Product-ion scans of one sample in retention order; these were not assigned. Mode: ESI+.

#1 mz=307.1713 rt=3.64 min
{"msms": [[114.094, 1000], [162.094, 335], [208.101, 227], [144.084, 205], [86.098, 189], [120.083, 150], [134.099, 70], [96.082, 59], [180.105, 58], [115.097, 49], [94.066, 39], [105.071, 37], [146.063, 34], [131.051, 28], [136.078, 26], [166.090, 26], [163.097, 25], [209.103, 23], [137.074, 21], [130.068, 20]]}

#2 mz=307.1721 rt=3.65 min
{"msms": [[114.094, 1000], [162.095, 343], [144.084, 230], [208.102, 222], [86.098, 196], [120.083, 150], [134.100, 77], [115.097, 56], [96.083, 56], [105.072, 56], [180.106, 43], [163.097, 37], [94.067, 31], [166.089, 31], [209.105, 29], [103.056, 26], [146.065, 22], [131.053, 20]]}

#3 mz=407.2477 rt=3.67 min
{"msms": [[128.110, 1000], [86.098, 250], [287.202, 225], [230.145, 198], [120.083, 184], [84.083, 145], [173.131, 128], [180.106, 103], [116.072, 97], [174.117, 94], [195.116, 87], [194.123, 82], [323.203, 80], [213.133, 73], [245.191, 67], [166.088, 65], [129.110, 62], [156.070, 60], [216.105, 60], [110.072, 58], [130.089, 55], [164.110, 53]]}

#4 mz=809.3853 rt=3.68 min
{"msms": [[244.099, 1000], [343.170, 779], [555.251, 346], [573.267, 325], [444.219, 320], [237.131, 305], [231.105, 292], [720.339, 266], [809.382, 257], [426.210, 217], [312.163, 187], [445.222, 179], [216.101, 171], [556.254, 154], [467.229, 150], [574.265, 138], [201.129, 121], [330.168, 117], [245.103, 115], [378.172, 112], [456.182, 110], [427.198, 109]]}

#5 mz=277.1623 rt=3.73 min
{"msms": [[132.084, 1000], [72.083, 260], [130.068, 113], [178.090, 110], [133.088, 91], [150.096, 66], [105.072, 59], [120.084, 55], [84.083, 49], [136.079, 30], [117.061, 24]]}

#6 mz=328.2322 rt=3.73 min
{"msms": [[98.099, 1000], [183.191, 573], [211.186, 190], [86.099, 188], [100.114, 89], [164.075, 82], [165.077, 78], [99.102, 68], [69.072, 58], [136.079, 54], [184.194, 51], [215.144, 39], [137.083, 32], [154.163, 26], [84.083, 23], [212.189, 22], [180.105, 21]]}

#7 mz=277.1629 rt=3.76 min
{"msms": [[132.085, 1000], [72.083, 214], [178.091, 111], [130.069, 94], [133.088, 90], [105.073, 83], [136.079, 74], [84.083, 64], [120.084, 62], [150.095, 59], [128.074, 48], [91.057, 41], [86.100, 34], [117.061, 31], [96.083, 22], [115.128, 21]]}

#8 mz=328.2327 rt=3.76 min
{"msms": [[98.099, 1000], [183.191, 455], [165.079, 333], [164.075, 328], [86.098, 219], [211.186, 198], [136.079, 186], [137.083, 122], [100.115, 112], [215.146, 76], [180.108, 73], [99.101, 72], [120.083, 71], [126.097, 69], [183.089, 66], [184.195, 65], [69.072, 51], [84.083, 46], [116.074, 45], [137.114, 44], [128.073, 42], [166.083, 41]]}

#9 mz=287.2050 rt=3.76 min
{"msms": [[128.110, 1000], [174.117, 112], [129.114, 106], [86.099, 70], [120.084, 66], [84.083, 61], [72.046, 57], [180.107, 48], [132.082, 46], [123.084, 42], [130.092, 33], [70.068, 32], [170.063, 32], [97.070, 30], [130.069, 29], [130.118, 29], [185.170, 28], [124.080, 27], [118.054, 26], [155.092, 26], [175.119, 26], [121.069, 26]]}

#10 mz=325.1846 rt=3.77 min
{"msms": [[164.075, 1000], [136.080, 346], [182.087, 114], [165.079, 87], [124.079, 65], [98.099, 41], [137.082, 35], [126.094, 33]]}

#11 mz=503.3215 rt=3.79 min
{"msms": [[133.090, 1000], [89.063, 969], [291.143, 510], [298.185, 474], [180.107, 384], [280.174, 381], [185.098, 360], [173.134, 344], [211.151, 343], [157.103, 274], [387.236, 261], [183.155, 251], [201.130, 239], [130.091, 223], [292.147, 223], [167.086, 216], [116.073, 206], [500.325, 205], [203.145, 188], [126.095, 179], [247.114, 177], [177.119, 174]]}

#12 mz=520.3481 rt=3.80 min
{"msms": [[133.090, 1000], [89.062, 866], [177.118, 339], [180.107, 260], [84.083, 251], [517.313, 209], [246.122, 199], [213.129, 187], [128.112, 183], [116.075, 179], [518.321, 174], [196.066, 171], [130.090, 160], [120.085, 145], [103.043, 138], [129.107, 128], [503.320, 125], [128.075, 113], [183.092, 102], [86.098, 100], [166.094, 96], [210.136, 89]]}

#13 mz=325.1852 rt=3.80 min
{"msms": [[164.076, 1000], [136.080, 496], [182.087, 150], [180.108, 113], [126.095, 97], [165.081, 91], [124.080, 75], [84.084, 53], [83.087, 44], [86.099, 37], [110.072, 34], [165.060, 30], [137.087, 28], [98.098, 28], [323.160, 27], [132.086, 26], [166.084, 26], [160.996, 25], [183.096, 25], [137.064, 24], [122.063, 24], [323.203, 23]]}

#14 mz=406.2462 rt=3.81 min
{"msms": [[169.175, 1000], [84.083, 579], [197.171, 566], [141.106, 240], [98.099, 209], [136.080, 148], [194.086, 128], [170.180, 120], [148.081, 120], [180.108, 119], [225.167, 97], [86.099, 70], [165.059, 61], [120.084, 59], [100.115, 59], [182.087, 55], [198.174, 53], [210.136, 47], [123.048, 47], [293.161, 46], [140.148, 45], [116.073, 45]]}

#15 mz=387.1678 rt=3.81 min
{"msms": [[224.099, 1000], [178.092, 243], [225.103, 116], [180.108, 100], [136.080, 72], [151.080, 69], [123.049, 64], [84.084, 36], [150.061, 32], [179.094, 29], [123.083, 23], [196.068, 21], [226.102, 20], [132.048, 20]]}

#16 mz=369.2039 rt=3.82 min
{"msms": [[369.204, 1000], [137.112, 793], [323.196, 175], [138.114, 69], [124.079, 51], [180.108, 44], [84.084, 43], [98.099, 39], [324.200, 36], [209.086, 36], [238.127, 36], [128.074, 27], [132.086, 27], [130.091, 24], [144.086, 22], [130.069, 21], [231.085, 20], [185.076, 19], [182.137, 19], [188.078, 18], [126.097, 18], [183.121, 18]]}

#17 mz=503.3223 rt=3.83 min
{"msms": [[291.143, 1000], [180.107, 463], [388.165, 206], [486.224, 201], [292.149, 196], [458.230, 177], [130.090, 177], [273.136, 165], [196.068, 163], [414.204, 157], [86.099, 155], [254.149, 152], [84.084, 134], [129.106, 132], [168.107, 117], [126.096, 108], [255.119, 106], [213.129, 103], [89.063, 102], [116.073, 97], [378.189, 92], [213.109, 88]]}

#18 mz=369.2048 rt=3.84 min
{"msms": [[369.205, 1000], [137.112, 770], [323.197, 177], [180.108, 128], [209.086, 122], [138.116, 71], [130.091, 66], [98.100, 62], [124.081, 60], [84.084, 54], [178.092, 47], [120.083, 44], [132.085, 38], [144.087, 38], [195.120, 34], [159.096, 32], [116.075, 31], [192.111, 31], [166.091, 31], [239.145, 28], [188.078, 28], [278.196, 27]]}

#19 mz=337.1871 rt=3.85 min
{"msms": [[114.095, 1000], [180.108, 929], [224.100, 497], [144.106, 430], [178.092, 358], [126.097, 289], [84.084, 253], [86.099, 241], [120.086, 216], [208.103, 210], [136.080, 184], [166.093, 180], [266.126, 173], [91.057, 158], [162.097, 151], [181.110, 141], [208.067, 139], [130.090, 136], [132.084, 128], [179.095, 113], [137.065, 108], [160.081, 104]]}

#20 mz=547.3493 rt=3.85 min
{"msms": [[133.090, 1000], [89.062, 848], [177.118, 432], [180.109, 212], [168.108, 185], [130.089, 107], [213.131, 95], [116.074, 90], [84.084, 85], [86.099, 80], [134.095, 70], [271.124, 68], [239.149, 64], [131.073, 62], [166.093, 57], [128.076, 56], [330.197, 55], [175.104, 54], [206.125, 49], [341.229, 49], [210.121, 48], [545.248, 47]]}

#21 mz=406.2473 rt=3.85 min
{"msms": [[180.108, 1000], [84.083, 641], [169.176, 353], [130.091, 347], [156.084, 340], [120.086, 322], [210.134, 301], [128.113, 257], [126.097, 198], [116.076, 197], [246.140, 194], [169.091, 184], [181.109, 183], [197.135, 181], [195.118, 180], [166.090, 174], [164.111, 171], [128.075, 170], [110.074, 154], [95.089, 152], [148.082, 144], [249.135, 142]]}

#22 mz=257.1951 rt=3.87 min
{"msms": [[86.100, 1000], [88.043, 329], [155.123, 321], [127.127, 200], [98.100, 109], [166.129, 99], [97.068, 95], [212.135, 90], [84.084, 88], [180.110, 84], [194.124, 82], [87.102, 78], [137.101, 76], [144.106, 70], [211.081, 66], [182.091, 64], [109.067, 56], [110.067, 53], [138.101, 52], [141.075, 48], [123.088, 47], [69.073, 45]]}

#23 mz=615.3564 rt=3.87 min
{"msms": [[387.237, 1000], [185.099, 559], [201.131, 513], [167.087, 469], [280.176, 400], [203.146, 232], [298.187, 227], [388.239, 198], [157.103, 184], [395.206, 133], [173.134, 133], [229.127, 121], [290.182, 114], [369.226, 107], [281.178, 91], [86.099, 90], [508.292, 82], [70.068, 80], [202.133, 63], [413.218, 61], [252.179, 59], [326.181, 58]]}

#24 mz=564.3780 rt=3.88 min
{"msms": [[133.090, 1000], [180.107, 964], [443.313, 822], [177.118, 530], [89.062, 494], [84.084, 441], [103.043, 371], [130.090, 332], [226.133, 331], [116.075, 275], [144.087, 270], [303.183, 260], [323.154, 240], [110.075, 229], [561.343, 229], [120.086, 226], [245.101, 226], [249.119, 225], [136.082, 215], [126.098, 204], [128.075, 196], [87.047, 188]]}

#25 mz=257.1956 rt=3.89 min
{"msms": [[166.128, 1000], [86.099, 896], [212.136, 860], [137.101, 349], [110.064, 314], [124.081, 292], [194.126, 269], [122.101, 250], [97.055, 240], [84.085, 212], [98.099, 168], [155.123, 166], [139.079, 165], [180.110, 160], [91.057, 145], [123.085, 132], [213.137, 125], [138.061, 115], [112.081, 111], [120.089, 98], [133.104, 98], [85.068, 86]]}

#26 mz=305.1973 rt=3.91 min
{"msms": [[180.109, 1000], [138.096, 309], [164.076, 273], [136.081, 159], [174.072, 102], [181.112, 87], [83.088, 57], [124.081, 55], [121.092, 50], [84.084, 46], [162.099, 45], [120.085, 43], [110.102, 42], [126.095, 38], [136.117, 30], [130.069, 30], [122.099, 30], [165.107, 28], [182.089, 26], [130.090, 26], [70.067, 25], [135.109, 25]]}

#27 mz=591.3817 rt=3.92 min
{"msms": [[133.091, 1000], [89.064, 847], [177.118, 316], [180.109, 295], [84.084, 90], [116.076, 83], [329.169, 83], [86.102, 81], [136.080, 78], [87.047, 75], [130.092, 74], [345.165, 69], [229.163, 67], [400.186, 67], [134.094, 64], [589.345, 62], [260.102, 57], [347.174, 57], [126.095, 57], [175.102, 57], [360.198, 54], [131.077, 53]]}

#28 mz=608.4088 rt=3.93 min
{"msms": [[133.091, 1000], [89.063, 521], [177.118, 496], [180.109, 339], [591.380, 189], [116.075, 118], [221.147, 108], [126.098, 104], [134.096, 100], [592.383, 88], [130.092, 79], [608.407, 73], [178.124, 64], [323.159, 63], [309.198, 60], [303.185, 55], [353.226, 55], [103.044, 52], [156.082, 52], [168.111, 52], [136.083, 50], [267.165, 47]]}

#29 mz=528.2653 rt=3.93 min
{"msms": [[210.136, 1000], [299.151, 261], [211.141, 197], [180.108, 174], [404.236, 151], [396.170, 150], [227.163, 122], [236.117, 119], [413.196, 79], [273.170, 77], [239.074, 61], [84.084, 61], [368.175, 51], [267.165, 51], [130.092, 50], [144.087, 47], [231.161, 47], [237.121, 46], [86.100, 41], [300.154, 40], [405.238, 39], [296.186, 38]]}

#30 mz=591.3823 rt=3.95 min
{"msms": [[282.195, 1000], [180.109, 411], [310.190, 411], [167.124, 277], [133.091, 274], [130.091, 250], [89.064, 225], [283.196, 211], [84.085, 195], [345.164, 161], [126.096, 130], [181.110, 117], [177.117, 115], [156.083, 113], [267.165, 108], [186.156, 104], [329.171, 98], [140.150, 97], [129.108, 96], [120.086, 94], [347.171, 92], [128.078, 90]]}

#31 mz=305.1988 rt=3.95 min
{"msms": [[180.110, 1000], [164.078, 639], [136.082, 490], [138.097, 426], [181.112, 163], [124.080, 150], [120.085, 104], [129.061, 84], [121.092, 70], [208.069, 69], [126.098, 68], [152.076, 65], [84.084, 65], [162.099, 58], [165.083, 52], [166.091, 49], [134.102, 44], [182.088, 44], [139.100, 41], [130.070, 38], [162.062, 37], [83.090, 36]]}

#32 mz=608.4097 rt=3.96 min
{"msms": [[180.110, 1000], [529.320, 716], [301.162, 632], [182.088, 492], [164.079, 470], [509.333, 358], [267.168, 349], [302.166, 312], [404.237, 302], [331.181, 272], [303.181, 269], [120.086, 248], [511.343, 243], [341.169, 242], [606.339, 235], [403.229, 225], [527.309, 222], [130.091, 216], [126.095, 211], [293.149, 211], [605.357, 207], [298.156, 191]]}

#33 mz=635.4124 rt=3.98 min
{"msms": [[133.091, 1000], [89.063, 602], [177.120, 362], [180.110, 357], [182.089, 195], [329.170, 139], [126.097, 108], [87.048, 106], [291.182, 99], [134.098, 80], [130.090, 79], [303.186, 78], [347.176, 75], [245.169, 73], [331.177, 73], [309.198, 69], [128.077, 66], [164.078, 62], [321.194, 62], [297.170, 61], [221.149, 59], [84.084, 56]]}

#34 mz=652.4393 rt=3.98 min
{"msms": [[133.092, 1000], [89.064, 613], [177.119, 465], [182.089, 390], [164.078, 218], [635.410, 215], [347.174, 150], [180.110, 149], [329.165, 132], [652.436, 130], [116.076, 94], [331.179, 85], [221.147, 81], [134.096, 79], [245.173, 70], [636.411, 70], [309.200, 66], [130.092, 65], [307.179, 62], [341.170, 61], [175.105, 56], [131.075, 55]]}

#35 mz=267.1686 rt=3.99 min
{"msms": [[267.169, 1000], [207.158, 120], [249.156, 111], [123.085, 96], [134.101, 77], [149.040, 77], [180.110, 75], [138.097, 66], [125.075, 63], [162.098, 61], [215.130, 60], [207.116, 59], [137.075, 59], [124.078, 58], [179.124, 57], [139.092, 53], [120.087, 50], [123.053, 50], [91.057, 49], [166.094, 49], [84.085, 45], [96.083, 45]]}

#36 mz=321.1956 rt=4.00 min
{"msms": [[128.113, 1000], [196.106, 362], [162.099, 246], [136.082, 177], [164.079, 144], [120.086, 144], [144.087, 115], [208.106, 104], [158.125, 101], [150.098, 55], [180.109, 55], [134.102, 54], [72.047, 52], [321.194, 49], [129.116, 47], [126.097, 47], [246.147, 46], [178.094, 46], [197.110, 42], [83.090, 36], [112.117, 35], [257.178, 35]]}

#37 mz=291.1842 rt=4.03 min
{"msms": [[132.087, 1000], [86.101, 416], [189.111, 167], [178.094, 139], [91.059, 129], [130.071, 129], [120.086, 97], [133.090, 91], [105.075, 80], [161.115, 67], [150.098, 43], [117.063, 27], [87.104, 23], [103.060, 21], [235.118, 21]]}

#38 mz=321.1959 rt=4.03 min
{"msms": [[128.113, 1000], [162.099, 202], [180.111, 159], [208.106, 151], [196.107, 138], [144.087, 118], [120.087, 111], [285.136, 94], [129.117, 87], [258.124, 67], [243.122, 64], [158.125, 61], [134.101, 54], [166.093, 47], [136.081, 42], [257.140, 41], [84.085, 40], [117.075, 38], [91.059, 34], [229.145, 32], [86.100, 32], [103.060, 32]]}

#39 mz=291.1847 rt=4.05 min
{"msms": [[132.087, 1000], [86.101, 492], [189.112, 233], [120.087, 165], [91.059, 131], [133.091, 119], [130.071, 91], [178.094, 81], [84.085, 77], [150.099, 74], [161.114, 63], [131.077, 50], [105.074, 49], [235.119, 42], [168.110, 36], [103.058, 31], [117.062, 30], [131.054, 30], [123.086, 29], [108.087, 27], [122.100, 25], [180.112, 24]]}

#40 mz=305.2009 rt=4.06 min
{"msms": [[180.111, 1000], [138.098, 139], [181.114, 121], [120.086, 116], [121.094, 81], [162.100, 65], [136.119, 44], [126.098, 35], [139.094, 29], [83.091, 29], [84.085, 27], [136.081, 24], [134.104, 24], [160.053, 22], [114.045, 21]]}

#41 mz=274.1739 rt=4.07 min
{"msms": [[180.111, 1000], [166.095, 486], [126.097, 223], [241.165, 176], [138.098, 165], [120.086, 142], [83.091, 124], [84.086, 116], [181.112, 101], [112.082, 97], [196.144, 90], [148.085, 90], [109.072, 88], [162.098, 85], [124.083, 83], [167.096, 78], [194.129, 77], [123.088, 72], [121.093, 67], [187.080, 64], [178.134, 64], [125.079, 63]]}

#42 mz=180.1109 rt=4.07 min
{"msms": [[120.086, 1000], [121.094, 573], [123.086, 261], [180.108, 245], [134.103, 183], [106.071, 142], [122.098, 94], [91.058, 88], [105.075, 75], [93.075, 66], [162.098, 61], [138.097, 60], [107.076, 49], [108.063, 42], [136.084, 40], [110.103, 38], [122.079, 36], [79.058, 34]]}

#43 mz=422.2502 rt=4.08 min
{"msms": [[114.097, 1000], [178.095, 770], [136.082, 604], [277.169, 443], [160.084, 328], [281.164, 120], [179.099, 91], [190.131, 85], [231.162, 76], [121.071, 71], [323.178, 66], [86.101, 60], [278.172, 59], [72.085, 58], [115.100, 57], [180.110, 57], [137.086, 47], [150.099, 46], [249.173, 43], [259.159, 43], [420.272, 41], [133.073, 35]]}

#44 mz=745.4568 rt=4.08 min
{"msms": [[745.458, 1000], [180.111, 21], [277.170, 17], [422.250, 16], [305.166, 13], [444.231, 7], [743.435, 7], [281.165, 6], [271.141, 5], [114.097, 5], [209.091, 5], [742.439, 5]]}

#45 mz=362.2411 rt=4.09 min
{"msms": [[185.081, 1000], [231.088, 483], [170.069, 387], [188.079, 321], [159.100, 296], [180.111, 285], [89.064, 223], [130.073, 212], [133.092, 207], [128.113, 199], [130.094, 184], [84.085, 152], [146.069, 151], [186.083, 140], [86.101, 136], [253.145, 132], [126.099, 111], [171.072, 109], [132.088, 107], [299.155, 107], [167.068, 99], [73.032, 98]]}

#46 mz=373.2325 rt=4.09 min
{"msms": [[89.064, 1000], [180.109, 812], [133.093, 685], [213.136, 626], [151.083, 609], [84.085, 569], [142.093, 433], [128.113, 410], [86.101, 396], [169.095, 385], [230.152, 377], [212.139, 340], [123.087, 332], [214.136, 324], [107.092, 317], [211.105, 298], [153.097, 294], [144.085, 284], [225.131, 278], [136.083, 275], [126.099, 272], [96.087, 266]]}

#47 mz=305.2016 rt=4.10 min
{"msms": [[180.111, 1000], [138.099, 215], [120.088, 109], [181.116, 93], [144.109, 92], [126.098, 84], [83.090, 77], [166.095, 75], [121.093, 64], [162.098, 52], [184.178, 51], [123.087, 44], [109.071, 32], [146.105, 31], [136.120, 29], [192.116, 28], [119.093, 25], [160.089, 25], [96.084, 25], [124.082, 24], [136.084, 24], [139.095, 23]]}

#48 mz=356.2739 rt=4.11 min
{"msms": [[98.102, 1000], [183.196, 650], [211.192, 381], [155.126, 207], [86.101, 130], [184.199, 81], [100.117, 68], [99.105, 66], [127.130, 62], [243.184, 59], [212.195, 44], [134.103, 42], [239.188, 41], [69.074, 37], [130.094, 34], [99.061, 26], [169.179, 22]]}

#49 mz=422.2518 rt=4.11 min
{"msms": [[114.098, 1000], [178.096, 810], [136.083, 512], [277.170, 374], [160.085, 316], [180.112, 191], [190.133, 102], [281.164, 101], [179.099, 88], [231.162, 87], [278.172, 81], [121.071, 72], [86.101, 70], [115.101, 61], [323.179, 51], [72.085, 51], [137.086, 46], [150.099, 45], [249.173, 43], [259.159, 33], [305.166, 32], [148.085, 28]]}

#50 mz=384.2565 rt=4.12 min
{"msms": [[89.064, 1000], [133.093, 725], [180.111, 484], [73.031, 416], [84.086, 315], [102.073, 264], [87.049, 214], [237.123, 195], [86.101, 187], [168.113, 178], [124.086, 166], [177.121, 161], [134.102, 157], [162.101, 155], [223.157, 152], [227.154, 139], [166.095, 131], [126.099, 129], [80.058, 128], [211.105, 119], [120.088, 116], [251.151, 112]]}

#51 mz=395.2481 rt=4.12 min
{"msms": [[272.143, 1000], [180.112, 394], [89.065, 196], [133.092, 163], [273.145, 104], [144.087, 102], [177.121, 102], [166.098, 100], [126.099, 84], [181.116, 64], [185.082, 56], [198.102, 56], [120.087, 55], [209.090, 53], [212.119, 44], [130.071, 43], [195.124, 41], [83.090, 39], [162.101, 36], [84.085, 35], [188.082, 34], [87.049, 33]]}

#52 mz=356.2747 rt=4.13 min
{"msms": [[98.102, 1000], [183.196, 569], [211.192, 271], [155.126, 186], [86.101, 135], [100.118, 77], [184.199, 63], [99.105, 61], [127.130, 50], [243.184, 36], [239.189, 36], [212.196, 35], [69.074, 31], [130.093, 29], [99.060, 24], [84.085, 21]]}

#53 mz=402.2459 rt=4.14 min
{"msms": [[128.114, 1000], [86.101, 111], [243.148, 107], [129.117, 92], [180.113, 90], [271.145, 72], [130.058, 64], [89.064, 64], [187.097, 58], [201.134, 57], [289.154, 57], [212.105, 51], [133.093, 47], [197.138, 46], [258.147, 41], [123.048, 40], [120.087, 39], [239.095, 38], [166.098, 36], [130.094, 34], [225.138, 34], [188.101, 34]]}

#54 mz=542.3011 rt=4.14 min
{"msms": [[277.170, 1000], [136.083, 915], [114.098, 621], [281.164, 446], [235.158, 441], [305.168, 440], [180.113, 340], [178.096, 310], [216.134, 281], [278.173, 168], [211.192, 161], [361.195, 160], [323.178, 159], [422.252, 155], [262.123, 152], [287.156, 124], [263.151, 117], [234.147, 107], [313.174, 104], [239.189, 102], [72.085, 96], [236.163, 92]]}

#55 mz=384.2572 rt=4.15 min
{"msms": [[180.114, 1000], [89.064, 386], [126.098, 284], [84.085, 273], [166.095, 226], [133.093, 220], [124.084, 208], [116.078, 199], [120.086, 199], [136.082, 195], [134.103, 185], [261.147, 143], [123.087, 141], [121.109, 118], [96.086, 113], [255.135, 111], [223.158, 111], [209.090, 109], [108.087, 104], [223.113, 104], [181.112, 103], [210.092, 103]]}

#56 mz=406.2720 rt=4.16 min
{"msms": [[89.065, 1000], [133.093, 584], [180.112, 404], [152.079, 278], [73.033, 269], [102.073, 263], [177.121, 226], [124.087, 169], [116.077, 144], [80.060, 143], [87.048, 133], [120.087, 125], [146.104, 113], [84.084, 107], [90.068, 102], [126.098, 97], [162.100, 95], [168.111, 85], [166.098, 81], [265.171, 72], [276.136, 70], [197.140, 67]]}

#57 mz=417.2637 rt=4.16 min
{"msms": [[89.065, 1000], [133.094, 750], [180.113, 707], [295.181, 514], [249.175, 463], [168.112, 401], [194.116, 367], [177.122, 340], [144.086, 199], [277.168, 191], [193.107, 180], [84.086, 162], [126.098, 160], [108.086, 152], [166.095, 147], [294.173, 122], [374.234, 119], [123.049, 113], [255.134, 112], [134.100, 110], [374.269, 103], [303.191, 103]]}

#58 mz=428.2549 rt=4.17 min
{"msms": [[428.254, 1000], [302.157, 470], [180.112, 315], [133.093, 132], [425.244, 116], [89.065, 101], [295.160, 93], [303.162, 91], [267.167, 89], [126.099, 78], [305.165, 73], [84.085, 72], [425.748, 59], [166.096, 56], [177.122, 56], [301.136, 55], [223.106, 54], [168.111, 48], [140.114, 46], [120.089, 44], [194.129, 41], [426.294, 41]]}

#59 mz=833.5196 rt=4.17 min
{"msms": [[833.520, 1000], [180.113, 32], [489.256, 15], [443.215, 12], [305.199, 11], [209.090, 10], [459.241, 9], [181.117, 8], [431.216, 8], [381.220, 7], [831.454, 7], [116.077, 7], [403.215, 7], [255.140, 7], [471.247, 7], [415.221, 6], [477.283, 6], [133.091, 6], [419.214, 6], [485.223, 6], [469.236, 6], [123.048, 6]]}

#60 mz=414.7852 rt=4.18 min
{"msms": [[133.093, 1000], [180.112, 817], [89.065, 700], [255.134, 443], [168.112, 334], [177.123, 276], [87.049, 241], [86.101, 217], [159.101, 215], [123.050, 213], [209.091, 204], [84.086, 186], [254.151, 178], [294.175, 176], [120.087, 166], [130.094, 165], [223.105, 163], [134.102, 161], [151.083, 154], [126.099, 153], [413.234, 152], [181.114, 150]]}

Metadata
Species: Homo sapiens
Acquired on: maXis
Material: feces (swab extract)
Extract: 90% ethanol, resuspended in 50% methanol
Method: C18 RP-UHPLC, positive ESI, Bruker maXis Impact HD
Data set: feeding study
